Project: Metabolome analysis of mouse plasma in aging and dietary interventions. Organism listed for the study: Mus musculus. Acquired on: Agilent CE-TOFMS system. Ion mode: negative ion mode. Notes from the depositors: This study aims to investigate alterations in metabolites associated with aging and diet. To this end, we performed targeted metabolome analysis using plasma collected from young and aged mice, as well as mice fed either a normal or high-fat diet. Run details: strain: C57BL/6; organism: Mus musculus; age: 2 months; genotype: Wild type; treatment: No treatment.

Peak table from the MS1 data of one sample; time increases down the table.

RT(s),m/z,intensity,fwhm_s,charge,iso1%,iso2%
7,121.740,1.4e3,4,-,-,-
9,92.470,2.1e3,5,-,-,-
9,92.190,4.4e3,6,-,-,-
9,106.025,2.5e3,9,-,-,-
9,60.963,2.4e3,5,-,-,-
9,61.336,2.1e3,7,-,-,-
9,121.713,1.5e3,4,-,-,-
10,60.555,3.7e3,5,-,-,-
11,91.004,6.9e3,404,-,-,-
11,58.731,4.3e3,4,-,-,-
11,60.835,2.6e3,5,-,-,-
11,118.343,1.9e3,5,-,-,-
11,61.600,1.8e3,9,-,-,-
11,61.518,1.8e3,11,-,-,-
11,344.982,1.3e3,6,-,-,-
11,62.126,1.3e3,7,-,-,-
12,58.767,4.1e3,7,-,-,-
12,60.659,3.2e3,4,-,-,-
12,118.084,1.9e3,8,-,-,-
12,121.457,1.8e3,9,-,-,-
12,62.073,1.5e3,5,-,-,-
13,92.268,3.5e3,7,-,-,-
14,58.607,3.7e3,5,-,-,-
14,118.261,2.0e3,9,-,-,-
14,61.431,1.8e3,7,-,-,-
15,120.332,4.7e3,6,-,-,-
15,58.695,4.1e3,7,-,-,-
15,60.148,7.1e3,6,-,-,-
15,60.310,5.1e3,5,-,-,-
15,60.690,3.1e3,5,-,-,-
15,194.988,3.1e3,11,-,-,-
15,61.536,1.8e3,16,-,-,-
15,94.992,1.6e3,7,-,-,-
15,61.764,1.5e3,10,-,-,-
16,58.718,4.0e3,4,-,-,-
16,62.031,2.9e3,3,-,-,-
17,61.172,2.5e3,4,-,-,-
17,118.717,1.6e3,5,-,-,-
17,118.185,2.0e3,7,-,-,-
17,118.400,1.9e3,7,-,-,-
17,118.577,1.7e3,7,-,-,-
18,120.932,2.4e3,7,-,-,-
18,118.888,1.7e3,5,-,-,-
18,121.971,1.3e3,3,-,-,-
19,60.894,2.6e3,6,-,-,-
19,118.609,1.8e3,8,-,-,-
19,121.445,1.7e3,5,-,-,-
20,124.036,3.6e3,71,-,-,-
21,60.202,6.1e3,5,-,-,-
21,120.664,3.2e3,3,-,-,-
21,118.103,2.1e3,7,-,-,-
21,121.354,2.0e3,4,-,-,-
21,118.021,1.7e3,7,-,-,-
21,89.027,1.3e3,7,-,-,-
22,61.244,2.3e3,6,-,-,-
22,121.457,1.7e3,7,-,-,-
22,121.560,1.7e3,11,-,-,-
23,92.336,3.1e3,3,-,-,-
23,120.721,3.0e3,5,-,-,-
23,61.181,2.4e3,4,-,-,-
23,65.998,1.4e3,6,-,-,-
23,119.962,6.8e3,7,-,-,-
23,194.983,2.9e3,3,-,-,-
24,120.242,5.6e3,5,-,-,-
24,121.278,2.0e3,7,-,-,-
24,61.404,1.9e3,9,-,-,-
24,118.451,1.9e3,7,-,-,-
25,60.166,6.8e3,9,-,-,-
25,92.291,3.4e3,5,-,-,-
25,60.767,2.9e3,6,-,-,-
25,92.419,2.6e3,4,-,-,-
27,106.025,2.3e3,9,-,-,-
27,58.766,4.2e3,7,-,-,-
27,118.368,1.9e3,5,-,-,-
27,118.059,1.8e3,7,-,-,-
28,61.185,2.4e3,5,-,-,-
29,58.553,2.9e3,7,-,-,-
29,120.651,3.2e3,4,-,-,-
30,60.926,2.7e3,4,-,-,-
31,194.989,2.6e3,6,-,-,-
31,61.090,3.0e3,9,-,-,-
32,120.210,5.9e3,8,-,-,-
32,120.274,5.1e3,7,-,-,-
32,120.497,4.1e3,5,-,-,-
32,118.609,1.8e3,6,-,-,-
32,77.023,1.7e3,19,-,-,-
33,134.044,2.4e3,8,-,-,-
33,60.274,5.5e3,5,-,-,-
33,106.025,2.3e3,23,-,-,-
33,62.085,1.4e3,10,-,-,-
34,60.745,2.9e3,5,-,-,-
34,61.308,2.5e3,7,-,-,-
34,121.881,1.3e3,7,-,-,-
35,94.991,1.7e3,17,-,-,-
35,61.856,1.4e3,5,-,-,-
35,62.112,1.3e3,5,-,-,-
35,92.246,4.2e3,6,-,-,-
35,60.500,4.1e3,7,-,-,-
35,120.664,3.1e3,6,-,-,-
37,60.337,4.8e3,3,-,-,-
37,61.454,1.8e3,8,-,-,-
37,121.509,1.7e3,4,-,-,-
37,60.876,2.6e3,3,-,-,-
37,118.135,2.0e3,7,-,-,-
38,134.047,2.2e3,3,-,-,-
38,118.394,2.0e3,8,-,-,-
39,60.166,6.7e3,7,-,-,-
39,124.039,3.4e3,9,-,-,-
39,60.817,2.8e3,6,-,-,-
39,106.021,2.3e3,7,-,-,-
40,119.968,6.3e3,5,-,-,-
40,58.735,4.0e3,5,-,-,-
40,120.446,4.0e3,5,-,-,-
41,58.598,3.4e3,7,-,-,-
41,194.984,3.1e3,11,-,-,-
41,61.545,1.7e3,10,-,-,-
41,118.425,1.9e3,8,-,-,-
41,65.998,1.3e3,29,-,-,-
43,120.811,2.7e3,7,-,-,-
43,60.446,4.4e3,6,-,-,-
43,60.473,4.3e3,6,-,-,-
43,118.970,1.7e3,13,-,-,-
44,60.328,5.2e3,7,-,-,-
44,118.400,2.0e3,5,-,-,-
44,121.804,1.4e3,5,-,-,-
44,121.945,1.3e3,6,-,-,-
45,118.198,2.1e3,7,-,-,-
45,118.603,1.7e3,7,-,-,-
45,60.963,2.4e3,9,-,-,-
45,61.235,2.2e3,8,-,-,-
46,294.982,2.2e3,69,-,-,-
47,118.306,2.0e3,7,-,-,-
47,92.257,3.7e3,5,-,-,-
47,120.599,3.6e3,7,-,-,-
49,120.395,4.5e3,12,-,-,-
51,92.582,1.8e3,8,-,-,-
52,121.522,1.7e3,7,-,-,-
53,61.117,3.2e3,11,-,-,-
53,92.190,4.8e3,9,-,-,-
53,124.040,3.5e3,5,-,-,-
53,61.408,1.9e3,9,-,-,-
54,62.062,1.5e3,6,-,-,-
55,92.694,1.3e3,6,-,-,-
55,106.021,2.2e3,13,-,-,-
55,123.993,2.2e3,13,-,-,-
55,94.992,1.6e3,11,-,-,-
56,61.463,1.8e3,5,-,-,-
56,77.023,1.5e3,7,-,-,-
56,61.773,1.4e3,7,-,-,-
56,73.030,1.4e3,14,-,-,-
57,118.958,1.7e3,5,-,-,-
58,58.776,4.2e3,7,-,-,-
59,118.438,1.9e3,7,-,-,-
59,61.236,2.2e3,8,-,-,-
59,92.553,1.8e3,4,-,-,-
60,120.932,2.4e3,4,-,-,-
61,118.337,1.9e3,6,-,-,-
62,120.638,3.4e3,5,-,-,-
63,121.201,2.3e3,6,-,-,-
63,61.254,2.2e3,8,-,-,-
63,61.792,1.5e3,5,-,-,-
63,92.660,1.4e3,5,-,-,-
63,106.025,2.2e3,10,-,-,-
65,194.984,3.1e3,69,-,-,-
65,118.464,1.9e3,4,-,-,-
66,58.972,4.2e3,5,-,-,-
67,60.148,7.1e3,7,-,-,-
67,120.409,4.2e3,4,-,-,-
67,61.090,3.1e3,8,-,-,-
67,61.113,2.6e3,7,-,-,-
67,120.172,7.3e3,5,-,-,-
67,60.772,3.0e3,3,-,-,-
67,121.137,2.7e3,3,-,-,-
67,118.539,1.9e3,6,-,-,-
68,121.169,2.6e3,7,-,-,-
69,60.899,2.7e3,6,-,-,-
69,118.653,1.8e3,5,-,-,-
69,62.094,1.3e3,6,-,-,-
69,92.196,4.8e3,8,-,-,-
69,92.246,3.9e3,6,-,-,-
69,106.021,1.9e3,6,-,-,-
69,61.545,1.6e3,4,-,-,-
71,118.223,1.9e3,5,-,-,-
71,91.034,2.3e3,8,-,-,-
72,60.636,3.3e3,5,-,-,-
72,118.147,2.1e3,5,-,-,-
73,92.313,3.3e3,5,-,-,-
73,61.172,2.4e3,6,-,-,-
73,92.218,4.8e3,7,-,-,-
73,60.686,3.1e3,9,-,-,-
73,61.135,2.6e3,5,-,-,-
74,118.933,1.7e3,11,-,-,-
74,682.023,1.6e3,67,-,-,-
75,92.269,3.7e3,13,-,-,-
75,120.856,2.5e3,5,-,-,-
75,121.188,2.2e3,5,-,-,-
76,60.383,4.5e3,5,-,-,-
76,61.719,1.7e3,5,-,-,-
76,66.000,1.4e3,16,-,-,-
77,120.357,4.7e3,5,-,-,-
77,123.993,2.4e3,6,-,-,-
77,121.253,2.2e3,5,-,-,-
77,106.025,2.2e3,7,-,-,-
77,118.818,1.7e3,4,-,-,-
77,61.673,1.7e3,7,-,-,-
77,61.609,1.7e3,8,-,-,-
78,120.210,6.7e3,7,-,-,-
78,120.690,3.0e3,5,-,-,-
79,61.426,1.9e3,8,-,-,-
80,118.615,1.8e3,9,-,-,-
80,72.997,1.4e3,11,-,-,-
81,60.717,3.1e3,10,-,-,-
81,118.128,2.0e3,6,-,-,-
81,61.655,1.6e3,6,-,-,-
81,60.944,2.6e3,5,-,-,-
81,118.755,1.7e3,13,-,-,-
81,65.997,1.6e3,12,-,-,-
82,120.978,2.4e3,6,-,-,-
83,60.184,6.6e3,15,-,-,-
83,58.941,5.0e3,7,-,-,-
83,58.972,4.2e3,7,-,-,-
83,118.173,2.2e3,3,-,-,-
83,344.983,1.4e3,7,-,-,-
84,92.291,3.3e3,4,-,-,-
84,72.993,1.4e3,13,-,-,-
85,60.853,2.8e3,7,-,-,-
85,122.132,1.3e3,3,-,-,-
86,94.016,4.5e3,110,-,-,-
86,61.381,1.9e3,5,-,-,-
87,682.021,1.6e3,7,-,-,-
87,58.856,4.0e3,7,-,-,-
87,121.137,2.7e3,5,-,-,-
87,94.991,1.7e3,17,-,-,-
87,62.121,1.3e3,11,-,-,-
88,60.301,5.5e3,7,-,-,-
89,60.148,7.1e3,3,-,-,-
89,92.336,3.0e3,6,-,-,-
89,118.464,1.9e3,7,-,-,-
89,118.660,1.7e3,4,-,-,-
90,60.166,7.3e3,54,-,-,-
90,92.162,5.4e3,5,-,-,-
90,58.776,4.2e3,5,-,-,-
90,60.695,3.5e3,5,-,-,-
90,60.963,2.4e3,4,-,-,-
90,118.445,2.0e3,6,-,-,-
90,117.966,1.5e3,7,-,-,-
90,61.774,1.4e3,5,-,-,-
91,58.914,4.3e3,5,-,-,-
92,58.887,4.0e3,5,-,-,-
92,124.036,3.5e3,20,-,-,-
92,344.977,1.7e3,160,-,-,-
93,92.190,4.7e3,4,-,-,-
93,61.221,2.3e3,3,-,-,-
93,123.993,2.0e3,9,-,-,-
94,122.040,2.8e3,5,-,-,-
94,121.637,1.6e3,3,-,-,-
95,60.464,4.2e3,8,-,-,-
95,60.627,3.6e3,6,-,-,-
95,120.715,3.0e3,7,-,-,-
95,118.249,2.1e3,6,-,-,-
95,106.021,2.2e3,17,-,-,-
95,66.002,1.3e3,15,-,-,-
96,58.678,3.9e3,8,-,-,-
96,60.609,3.5e3,4,-,-,-
96,123.988,2.2e3,5,-,-,-
97,77.023,1.3e3,10,-,-,-
97,141.014,1.4e3,13,-,-,-
98,120.510,4.0e3,6,-,-,-
100,61.801,1.4e3,5,-,-,-
101,92.162,6.1e3,6,-,-,-
101,92.190,5.2e3,3,-,-,-
101,92.218,4.6e3,14,-,-,-
101,58.758,4.0e3,3,-,-,-
101,60.641,3.3e3,5,-,-,-
101,118.362,2.0e3,6,-,-,-
101,120.408,4.4e3,7,-,-,-
101,120.472,4.1e3,8,-,-,-
101,134.047,2.5e3,11,-,-,-
101,61.363,2.1e3,10,-,-,-
101,118.413,2.0e3,14,-,-,-
101,62.167,1.3e3,7,-,-,-
102,92.475,2.2e3,5,-,-,-
103,60.184,6.7e3,9,-,-,-
103,60.373,4.7e3,6,-,-,-
103,120.645,3.3e3,7,-,-,-
103,92.711,1.3e3,5,-,-,-
103,60.337,5.2e3,9,-,-,-
104,118.160,2.0e3,7,-,-,-
105,61.185,2.3e3,4,-,-,-
105,61.427,1.8e3,6,-,-,-
105,73.030,1.4e3,109,-,-,-
105,124.039,3.3e3,7,-,-,-
105,106.021,1.9e3,7,-,-,-
106,61.212,2.2e3,5,-,-,-
107,60.202,6.4e3,4,-,-,-
107,92.224,5.4e3,5,-,-,-
107,60.292,5.3e3,7,-,-,-
107,58.909,4.0e3,6,-,-,-
107,120.709,3.1e3,9,-,-,-
107,122.036,2.8e3,7,-,-,-
107,123.993,2.2e3,13,-,-,-
107,121.290,2.0e3,9,-,-,-
108,60.554,3.9e3,8,-,-,-
108,121.445,2.1e3,13,-,-,-
108,65.999,1.4e3,14,-,-,-
108,58.816,4.1e3,6,-,-,-
109,118.628,1.9e3,9,-,-,-
109,118.958,1.7e3,3,-,-,-
110,60.636,3.2e3,7,-,-,-
110,92.649,1.4e3,8,-,-,-
110,60.917,2.4e3,11,-,-,-
110,121.676,1.6e3,5,-,-,-
111,60.437,4.1e3,5,-,-,-
111,134.044,3.0e3,65,-,-,-
112,120.242,5.7e3,4,-,-,-
112,61.263,2.2e3,8,-,-,-
113,60.835,2.8e3,7,-,-,-
113,92.710,1.4e3,7,-,-,-
114,58.718,4.1e3,5,-,-,-
114,60.184,6.8e3,9,-,-,-
114,122.041,2.6e3,17,-,-,-
116,60.645,3.2e3,4,-,-,-
116,92.671,1.3e3,7,-,-,-
117,118.933,1.8e3,6,-,-,-
117,61.764,1.5e3,7,-,-,-
118,60.401,4.4e3,8,-,-,-
118,106.025,2.1e3,23,-,-,-
118,118.793,1.6e3,7,-,-,-
118,94.991,1.6e3,38,-,-,-
118,92.314,3.1e3,7,-,-,-
120,61.824,1.5e3,5,-,-,-
120,118.894,1.6e3,4,-,-,-
121,121.649,1.6e3,7,-,-,-
122,134.044,2.6e3,20,-,-,-
122,62.027,2.4e3,6,-,-,-
122,118.261,2.1e3,3,-,-,-
123,61.595,1.7e3,9,-,-,-
124,61.573,1.7e3,4,-,-,-
125,61.513,1.7e3,5,-,-,-
126,60.590,3.5e3,6,-,-,-
126,118.527,1.9e3,11,-,-,-
126,682.024,1.6e3,35,-,-,-
126,92.486,2.0e3,5,-,-,-
127,58.834,4.2e3,7,-,-,-
127,58.900,4.2e3,5,-,-,-
127,120.843,2.7e3,7,-,-,-
127,118.767,1.7e3,10,-,-,-
128,60.908,2.6e3,7,-,-,-
128,121.566,1.6e3,4,-,-,-
129,58.856,3.9e3,3,-,-,-
129,120.779,2.9e3,5,-,-,-
129,121.778,1.4e3,7,-,-,-
130,61.468,1.8e3,7,-,-,-
130,60.220,5.9e3,7,-,-,-
130,194.983,2.8e3,10,-,-,-
131,120.415,4.3e3,6,-,-,-
131,118.097,1.9e3,8,-,-,-
131,61.787,1.5e3,5,-,-,-
132,120.248,5.7e3,9,-,-,-
132,61.090,3.1e3,5,-,-,-
132,61.819,1.5e3,5,-,-,-
133,61.121,2.7e3,6,-,-,-
133,62.094,1.3e3,7,-,-,-
134,58.767,4.3e3,10,-,-,-
134,61.162,2.5e3,7,-,-,-
134,121.304,2.0e3,5,-,-,-
134,58.589,3.4e3,7,-,-,-
134,121.329,2.0e3,7,-,-,-
134,118.603,1.9e3,8,-,-,-
134,121.444,1.9e3,7,-,-,-
134,121.675,1.5e3,5,-,-,-
134,682.020,1.5e3,6,-,-,-
135,120.351,4.6e3,5,-,-,-
135,58.695,4.0e3,4,-,-,-
135,60.582,3.4e3,5,-,-,-
135,61.326,2.0e3,7,-,-,-
135,118.882,1.6e3,5,-,-,-
135,92.649,1.5e3,7,-,-,-
135,62.066,1.4e3,11,-,-,-
136,60.717,3.0e3,6,-,-,-
136,194.988,2.6e3,5,-,-,-
136,118.805,1.6e3,7,-,-,-
136,120.919,2.4e3,5,-,-,-
138,58.664,4.0e3,5,-,-,-
138,92.335,3.2e3,9,-,-,-
138,60.369,4.7e3,9,-,-,-
138,120.529,3.7e3,6,-,-,-
138,94.994,1.4e3,3,-,-,-
139,121.227,2.1e3,13,-,-,-
139,682.021,1.6e3,3,-,-,-
140,94.018,4.4e3,4,-,-,-
140,106.021,1.9e3,17,-,-,-
140,118.071,1.9e3,9,-,-,-
140,118.539,1.8e3,3,-,-,-
141,60.618,3.4e3,11,-,-,-
141,118.009,1.8e3,3,-,-,-
142,120.497,3.8e3,7,-,-,-
142,61.221,2.2e3,5,-,-,-
142,118.900,1.6e3,5,-,-,-
142,60.166,6.9e3,22,-,-,-
